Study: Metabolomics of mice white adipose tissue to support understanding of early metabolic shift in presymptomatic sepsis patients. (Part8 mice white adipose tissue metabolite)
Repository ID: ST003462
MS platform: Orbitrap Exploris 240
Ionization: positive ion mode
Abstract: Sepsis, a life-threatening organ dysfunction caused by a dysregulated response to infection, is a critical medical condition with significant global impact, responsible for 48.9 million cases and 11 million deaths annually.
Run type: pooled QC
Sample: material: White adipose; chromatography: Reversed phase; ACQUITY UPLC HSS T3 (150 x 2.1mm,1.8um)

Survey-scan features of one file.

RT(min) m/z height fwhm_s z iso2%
6.22 763.847 8.0e4 3 - -
6.23 535.064 8.8e5 3 - -
6.23 534.813 6.5e5 3 2 -
6.23 712.749 4.4e5 3 3 -
6.23 647.397 3.2e5 2 3 -
6.23 549.986 2.3e5 3 3 -
6.23 535.565 2.1e5 3 - -
6.23 550.041 1.7e5 4 - -
6.23 548.468 1.7e5 4 - -
6.23 550.185 1.4e5 3 - -
6.23 428.253 1.4e5 3 - -
6.23 641.714 1.2e5 4 - -
6.23 481.412 1.1e5 3 - -
6.23 506.279 1.1e5 3 - -
6.23 428.453 8.9e4 3 - -
6.24 500.356 4.2e5 3 - -
6.24 250.681 2.9e5 3 2 -
6.24 451.267 1.7e5 3 - -
6.24 722.414 1.5e5 2 - -
6.24 580.732 1.4e5 3 - -
6.24 577.928 1.3e5 3 - -
6.24 725.663 1.2e5 3 - -
6.24 725.915 1.1e5 3 - -
6.24 866.898 1.1e5 3 - -
6.24 876.899 1.1e5 3 - -
6.24 876.699 1.1e5 2 - -
6.24 578.130 1.0e5 3 - -
6.24 722.159 9.7e4 5 - -
6.24 577.728 7.7e4 3 - -
6.24 147.076 7.6e4 3 - -
6.25 261.127 8.2e5 3 - -
6.25 295.129 4.6e5 3 - -
6.25 277.118 4.6e5 3 - -
6.25 372.187 3.1e5 3 - -
6.25 314.207 1.8e5 3 - -
6.25 580.932 1.2e5 3 - -
6.27 217.155 9.4e5 3 - -
6.27 515.794 1.5e5 3 - -
6.27 187.144 1.5e5 3 - -
6.27 170.117 1.0e5 3 - -
6.28 133.076 5.3e5 3 - -
6.28 209.138 4.6e5 3 - -
6.28 508.272 3.9e5 3 3 -
6.28 157.086 1.4e5 5 - -
6.28 419.244 1.2e5 3 - -
6.28 97.065 9.0e4 8 - -
6.28 806.768 8.9e4 3 - -
6.29 359.229 3.4e5 3 - -
6.29 281.113 3.2e5 3 1 -
6.29 577.770 2.8e5 3 2 -
6.29 263.141 2.5e5 5 - -
6.29 709.356 1.6e5 3 2 -
6.29 381.211 1.5e5 3 - -
6.29 715.729 1.3e5 3 - -
6.29 560.665 1.1e5 3 3 -
6.29 320.164 1.0e5 3 - -
6.30 122.096 3.5e5 3 - -
6.30 330.212 2.1e5 4 - -
6.30 374.227 2.0e5 2 - -
6.30 183.050 1.2e5 3 - -
6.30 197.066 1.1e5 5 - -
6.30 165.040 7.9e4 6 - -
6.31 358.207 8.2e5 3 1 -
6.31 294.861 3.9e5 3 3 -
6.31 227.175 3.2e5 5 - -
6.31 302.207 1.9e5 3 - -
6.31 341.181 1.7e5 3 - -
6.31 502.336 1.2e5 3 - -
6.31 430.267 9.7e4 3 - -
6.31 215.093 9.3e4 44 - -
6.32 513.249 6.7e5 3 2 -
6.32 217.155 5.3e5 3 - -
6.32 253.152 4.1e5 3 - -
6.32 554.312 3.8e5 3 3 -
6.32 169.086 3.3e5 4 - -
6.32 368.229 2.3e5 2 - -
6.32 792.077 1.9e5 3 3 -
6.32 72.081 1.7e5 4 - -
6.32 791.910 1.7e5 3 2 -
6.32 344.207 1.5e5 3 - -
6.32 950.090 1.5e5 3 - -
6.32 187.096 1.3e5 5 - -
6.32 204.123 1.2e5 4 - -
6.32 950.693 1.2e5 3 - -
6.32 465.229 1.2e5 3 2 -
6.32 540.029 8.3e4 7 3 -
6.33 183.102 4.4e5 5 - -
6.33 794.579 3.0e5 3 - -
6.33 953.294 2.9e5 3 - -
6.33 295.165 2.8e5 3 - -
6.33 359.265 1.9e5 3 - -
6.33 673.039 1.7e5 3 3 -
6.33 953.495 1.6e5 3 - -
6.33 199.144 1.5e5 4 - -
6.33 380.218 1.4e5 3 - -
6.33 952.893 1.4e5 3 - -
6.33 165.091 1.2e5 9 - -
6.33 953.696 1.2e5 3 - -
6.33 578.775 1.1e5 3 - -
6.33 388.233 1.1e5 3 - -
6.33 284.170 1.1e5 2 - -
6.33 460.313 9.8e4 4 - -
6.33 468.287 8.8e4 3 - -
6.33 266.148 8.5e4 3 - -
6.33 952.693 7.7e4 3 - -
6.33 405.524 7.5e4 6 - -
6.34 569.976 4.8e5 3 3 -
6.34 278.186 4.7e5 3 2 -
6.34 794.413 2.9e5 3 3 -
6.34 259.105 2.5e5 3 - -
6.34 269.095 2.0e5 3 - -
6.34 239.137 1.5e5 5 - -
6.34 794.913 1.0e5 3 - -
6.34 685.897 8.2e4 3 - -
6.34 152.020 7.5e4 4 - -
6.36 573.813 3.7e5 2 1 -
6.36 726.894 2.7e5 3 2 -
6.36 418.265 2.4e5 4 - -
6.36 450.614 2.2e5 3 3 -
6.36 172.133 2.0e5 4 - -
6.36 763.957 1.8e5 3 - -
6.36 407.767 1.5e5 3 - -
6.36 292.129 1.3e5 3 - -
6.36 764.208 1.1e5 3 - -
6.36 696.371 1.1e5 3 3 -
6.36 583.335 1.0e5 3 - -
6.36 725.413 1.0e5 2 - -
6.36 580.932 9.9e4 3 - -
6.36 551.316 7.3e4 3 - -
6.37 597.355 5.2e5 3 - -
6.37 503.325 5.0e5 3 1 31
6.37 597.105 3.9e5 3 2 -
6.37 252.166 2.9e5 3 2 -
6.37 795.803 2.5e5 3 3 -
6.37 156.138 2.0e5 3 - -
6.37 577.298 1.7e5 3 - -
6.37 225.110 1.1e5 5 - -
6.37 395.727 7.6e4 3 - -
6.38 265.155 6.3e5 3 - -
6.38 416.212 3.1e5 3 - -
6.38 461.926 2.2e5 3 3 -
6.38 654.786 2.1e5 3 2 -
6.38 691.353 1.1e5 3 - -
6.38 398.194 8.5e4 4 - -
6.38 287.081 8.4e4 3 - -
6.39 188.152 5.5e5 3 - -
6.39 632.304 4.8e5 3 1 -
6.39 253.164 4.4e5 3 - -
6.39 634.315 4.4e5 3 3 -
6.39 416.228 4.2e5 3 1 -
6.39 395.750 4.1e5 3 2 -
6.39 433.225 2.5e5 3 - -
6.39 360.729 2.2e5 3 - -
6.39 333.156 2.2e5 3 - -
6.39 329.150 1.9e5 3 - -
6.39 128.131 1.1e5 3 - -
6.39 366.202 7.7e4 6 - -
6.40 102.091 1.4e5 15 - -
6.41 574.649 3.9e5 3 3 -
6.41 657.887 2.4e5 3 - -
6.41 687.333 1.8e5 3 - -
6.41 419.775 1.6e5 3 2 -
6.41 657.637 1.5e5 3 2 -
6.41 278.232 1.4e5 3 - -
6.41 163.075 1.3e5 3 - -
6.41 211.144 1.1e5 4 - -
6.41 756.417 1.1e5 3 - -
6.42 614.998 2.9e5 3 3 -
6.42 302.207 2.8e5 5 - -
6.42 306.145 2.4e5 3 - -
6.42 740.434 1.8e5 3 - -
6.42 649.342 1.6e5 3 - -
6.42 729.415 1.3e5 3 - -
6.42 324.189 1.2e5 5 - -
6.42 650.859 1.0e5 3 - -
6.43 559.314 7.1e5 3 3 -
6.43 358.222 3.8e5 2 - -
6.43 703.379 2.1e5 2 - -
6.43 703.128 1.9e5 3 2 -
6.43 691.862 1.6e5 3 2 -
6.43 805.473 1.2e5 3 2 -
6.43 664.342 1.2e5 4 - -
6.43 430.209 1.1e5 3 - -
6.43 407.229 9.5e4 4 - -
6.45 767.947 8.7e5 3 2 -
6.45 346.216 3.5e5 3 - -
6.45 129.055 2.1e5 3 - -
6.45 672.010 2.1e5 3 3 -
6.45 180.066 1.9e5 3 - -
6.45 374.239 1.6e5 3 - -
6.45 101.060 1.6e5 5 - -
6.45 728.363 1.3e5 3 3 -
6.45 504.260 7.2e4 4 - -
6.46 104.071 6.5e5 3 - -
6.46 583.377 6.1e5 5 2 -
6.46 830.422 4.8e5 3 2 -
6.46 202.180 4.0e5 3 - -
6.46 432.739 3.8e5 3 2 -
6.46 432.990 3.6e5 3 - -
6.46 81.070 3.2e5 3 - -
6.46 830.171 2.5e5 3 2 -
6.46 550.333 2.2e5 3 - -
6.46 127.075 2.0e5 4 - -
6.46 202.107 1.6e5 3 - -
6.46 216.123 1.5e5 3 - -
6.46 109.065 1.2e5 3 - -
6.46 644.359 1.2e5 3 - -
6.46 316.223 1.2e5 5 - -
6.46 188.128 1.1e5 3 - -
6.46 633.688 9.4e4 3 - -
6.46 705.392 7.9e4 3 - -
6.46 72.044 7.6e4 50 - -
6.46 334.141 7.3e4 4 - -
6.47 421.256 4.5e5 3 - -
6.47 733.903 4.4e5 3 2 -
6.47 156.102 2.8e5 3 - -
6.47 389.588 2.7e5 5 3 -
6.47 453.720 1.2e5 3 - -
6.47 462.291 1.1e5 3 - -
6.47 664.940 1.1e5 3 - -
6.47 528.952 1.1e5 3 - -
6.47 584.311 9.4e4 5 2 -
6.47 139.075 8.8e4 17 - -
6.47 805.163 8.7e4 3 - -
6.47 173.961 8.2e4 147 - -
6.48 117.070 8.2e5 5 1 -
6.48 371.228 7.4e5 3 - -
6.48 573.817 6.0e5 3 2 -
6.48 276.134 4.4e5 5 - -
6.48 658.360 2.4e5 3 - -
6.48 460.239 2.2e5 3 - -
6.48 328.197 1.8e5 3 - -
6.48 359.229 1.8e5 3 - -
6.48 650.358 1.4e5 4 - -
6.48 222.149 1.1e5 5 - -
6.48 564.315 1.1e5 3 - -
6.48 430.303 9.8e4 3 - -
6.48 651.026 9.3e4 3 - -
6.48 766.401 7.4e4 3 - -
6.49 205.083 7.6e5 4 1 -
6.49 536.299 3.1e5 3 - -
6.49 575.805 2.4e5 3 - -
6.49 455.735 2.2e5 3 - -
6.49 450.761 2.0e5 3 - -
6.49 158.118 1.3e5 6 - -
6.49 734.197 8.5e4 3 - -
6.50 430.244 6.6e5 3 - -
6.50 472.324 5.1e5 3 - -
6.50 559.672 2.8e5 3 3 -
6.50 420.005 1.6e5 3 - -
6.50 141.091 1.2e5 7 - -
6.50 420.256 1.2e5 3 - -
6.50 632.345 1.1e5 3 - -
6.50 558.320 1.1e5 3 - -
6.50 179.128 9.6e4 7 - -
6.50 218.139 9.0e4 5 - -
6.50 611.802 8.3e4 3 - -
6.50 200.128 8.2e4 9 - -
6.51 586.831 7.4e5 3 2 -
6.51 414.249 3.6e5 3 - -
6.51 145.086 3.6e5 3 - -
6.51 185.078 3.3e5 3 - -
6.51 646.034 3.3e5 3 3 -
6.51 683.853 2.6e5 3 2 -
6.51 382.737 1.2e5 3 - -
6.51 191.128 8.1e4 5 - -
6.52 446.260 7.3e5 3 1 -
6.52 174.149 6.9e5 3 - -
6.52 665.290 4.8e5 3 2 -
6.52 243.170 4.5e5 3 - -
6.52 387.260 4.4e5 5 - -
6.52 287.137 3.6e5 3 - -
6.52 401.287 2.6e5 3 - -
6.52 636.358 2.2e5 3 3 -
6.52 666.430 1.7e5 3 - -
6.52 166.086 1.6e5 3 - -
6.52 658.011 1.4e5 3 - -
6.52 185.128 7.2e4 5 - -
6.53 297.127 3.6e5 3 - -
6.53 791.147 2.8e5 3 2 -
6.53 334.177 2.6e5 3 - -
6.53 297.191 1.6e5 3 - -
6.53 99.044 1.4e5 5 - -
6.53 160.133 1.3e5 3 - -
6.53 506.317 1.1e5 3 - -
6.53 671.382 1.0e5 3 2 -
6.53 409.242 9.2e4 3 - -
6.53 654.842 8.2e4 3 - -
6.55 702.373 5.9e5 3 1 -
6.55 791.398 5.2e5 3 1 -
6.55 791.899 2.3e5 3 - -
6.55 195.088 2.2e5 3 - -
6.55 418.265 2.1e5 3 - -
6.55 601.288 2.1e5 3 - -
6.55 787.912 1.7e5 3 2 -
6.55 682.379 1.3e5 3 - -
6.55 217.107 9.5e4 5 - -
6.56 503.325 6.1e5 3 1 29
6.56 252.166 5.5e5 3 2 -
6.56 372.202 3.4e5 3 - -
6.56 253.164 2.1e5 4 - -
6.56 670.342 2.1e5 3 - -
6.56 673.275 1.6e5 3 2 -
6.56 345.213 1.6e5 5 - -
6.56 390.921 1.4e5 3 - -
6.56 541.032 1.2e5 3 - -
6.56 112.039 1.2e5 41 - -
6.57 631.203 5.1e5 3 - -
6.57 631.036 4.8e5 3 3 -
6.57 478.272 4.3e5 3 2 -
6.57 670.593 3.5e5 3 - -
6.57 631.537 2.8e5 3 - -
6.57 757.042 2.8e5 3 - -
6.57 893.787 2.7e5 3 3 -
6.57 757.444 2.3e5 3 - -
6.57 757.242 2.2e5 4 - -
6.57 630.870 2.1e5 3 - -
6.57 416.233 2.0e5 3 - -
6.57 541.175 1.8e5 3 - -
6.57 757.642 1.6e5 3 - -
6.57 756.841 1.4e5 3 - -
6.57 946.050 1.0e5 3 - -
6.58 304.166 9.1e5 3 - -
6.58 251.139 4.6e5 3 1 -
6.58 231.170 4.3e5 3 - -
6.58 332.218 3.1e5 3 - -
6.58 359.211 1.9e5 3 - -
6.58 415.254 1.5e5 4 - -
6.58 260.160 1.4e5 4 - -
6.58 201.123 9.3e4 3 - -
6.58 644.353 8.8e4 5 - -
6.58 869.116 7.8e4 3 - -
6.58 541.462 7.5e4 3 - -
6.59 329.150 6.2e5 3 - -
6.59 243.170 4.5e5 3 - -
6.59 769.265 3.3e5 3 1 -
6.59 314.217 2.2e5 4 - -
6.59 690.375 2.2e5 3 - -
6.59 372.223 1.9e5 3 - -
6.59 772.661 1.8e5 3 - -
6.59 314.850 1.2e5 63 - -
6.59 322.915 8.9e4 143 - -
6.60 490.286 6.0e5 3 - -
6.60 511.793 5.3e5 3 2 -
6.60 336.192 4.5e5 3 - -
6.60 302.207 3.6e5 3 - -
6.60 358.174 3.2e5 3 - -
6.60 497.480 3.2e5 3 2 -
6.60 86.096 2.9e5 3 - -
6.60 267.168 2.3e5 3 - -
6.60 489.275 2.0e5 3 - -
6.60 772.549 1.9e5 3 - -
6.60 417.235 1.5e5 3 - -
6.60 547.281 9.9e4 3 - -
6.60 155.107 9.1e4 22 - -
6.60 141.102 7.2e4 84 - -
6.61 274.176 5.0e5 3 - -
6.61 373.281 3.9e5 3 - -
6.61 433.748 3.7e5 3 - -
6.61 646.320 3.0e5 3 1 -
6.61 581.334 2.9e5 3 3 -
6.61 171.102 2.7e5 7 - -
6.61 478.266 2.6e5 2 - -
6.61 225.160 2.3e5 4 - -
6.61 782.217 2.2e5 3 - -
6.61 848.766 2.0e5 3 3 -
6.61 393.213 1.8e5 3 - -
6.61 782.330 1.6e5 4 - -
6.61 257.150 1.6e5 2 - -
6.61 716.896 1.2e5 3 - -
6.61 636.826 1.2e5 5 - -
6.61 99.080 8.8e4 9 - -
6.62 187.096 4.3e5 3 - -
6.62 518.801 3.2e5 3 - -
6.62 568.345 2.3e5 3 - -
6.62 233.149 2.2e5 4 - -
6.62 209.078 1.9e5 3 - -
6.62 153.091 1.4e5 3 - -
6.62 338.205 1.2e5 3 - -
6.62 151.075 1.2e5 4 - -
6.62 308.900 7.7e4 66 - -
6.64 393.755 1.6e5 3 - -
6.64 462.291 1.3e5 3 - -
6.65 373.245 4.3e5 6 - -
6.65 635.352 4.2e5 2 - -
6.66 328.223 6.2e5 2 - -
6.66 143.107 2.4e5 25 - -
6.66 88.968 1.9e5 18 - -
6.66 199.126 1.5e5 20 - -
6.67 125.013 8.7e5 3 - -
6.67 181.059 8.6e5 3 - -
6.67 534.312 8.2e5 3 - -
6.67 850.968 7.1e5 3 - -
6.67 203.086 5.2e5 4 - -
6.67 663.569 4.7e5 3 - -
6.67 260.081 4.7e5 3 - -
6.67 584.303 4.4e5 3 - -
6.67 483.646 3.6e5 5 3 -
6.68 686.158 9.1e5 3 - -
6.68 850.717 5.4e5 3 2 -
